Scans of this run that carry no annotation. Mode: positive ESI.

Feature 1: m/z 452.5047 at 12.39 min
strong (>30%): 173.1642 204.1301 210.2135 315.3109 349.3799 365.3172 393.3862 395.2878 413.4758 414.4649 450.3986 450.5422

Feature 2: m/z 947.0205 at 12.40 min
strong (>30%): 466.7593 467.7643
medium (5-30%): 227.0585 266.0886 337.1016 363.0992 371.2966 402.1320 431.1150 466.7019 468.7659 538.1784 567.1591 945.1458

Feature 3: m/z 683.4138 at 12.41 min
strong (>30%): 198.2006 227.0527 259.2420 312.0740 357.2346 363.3223 421.3655 429.3145 494.7948 522.8658 613.6351 635.1831 664.7844 680.2036

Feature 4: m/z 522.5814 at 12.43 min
strong (>30%): 480.7425 520.8346
medium (5-30%): 157.0872 214.7519 321.0073 362.3621 425.2805 453.4832 455.5225 481.7439 482.7642 490.5573 508.2281 519.5756

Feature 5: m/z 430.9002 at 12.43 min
strong (>30%): 227.0584
medium (5-30%): 91.0243 119.0235 159.0379 215.2306 228.0625 265.2931 283.3003 307.3331 321.0205 363.0994 417.4587 428.4654 428.9342

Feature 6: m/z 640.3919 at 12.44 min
strong (>30%): 399.1837 431.1178 502.2138 569.5825 573.5721 578.7235 580.7991 637.6277
medium (5-30%): 122.1508 266.0947 305.0304 318.2940 403.1273 584.1625

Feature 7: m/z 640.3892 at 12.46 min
strong (>30%): 130.0526 159.0372 227.0587 243.0429 267.0864 431.1213 466.7478 502.7500 506.0990 554.5984 569.5832 607.7189 637.6795 637.9653

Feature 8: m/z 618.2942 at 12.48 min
strong (>30%): 315.2068 317.2073 333.2243 521.4739 523.4736 577.5637 578.5659 579.5652
medium (5-30%): 316.2131 335.2251 522.4782 524.4746 562.5260 580.5655

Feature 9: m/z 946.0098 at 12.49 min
strong (>30%): 466.7554 467.7616
medium (5-30%): 227.0593 266.0904 435.8942 466.8296 468.7584 480.7435 481.7556 513.4533 522.8514 712.2083
weak (<5%): 674.1990 810.3286

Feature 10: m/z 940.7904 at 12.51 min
strong (>30%): 159.0008 227.0036 363.0140 431.0159 522.7061 523.7205 699.4338 703.0232 938.9579
medium (5-30%): 330.4051 402.0443 509.7130 684.0357 700.4144

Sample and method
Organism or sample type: Cyanobacteria
Acquired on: maXis
Preparation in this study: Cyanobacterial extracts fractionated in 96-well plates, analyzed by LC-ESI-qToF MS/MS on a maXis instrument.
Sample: method: LC-ESI-qToF MS/MS, maXis
Dataset: Cyanobacteria
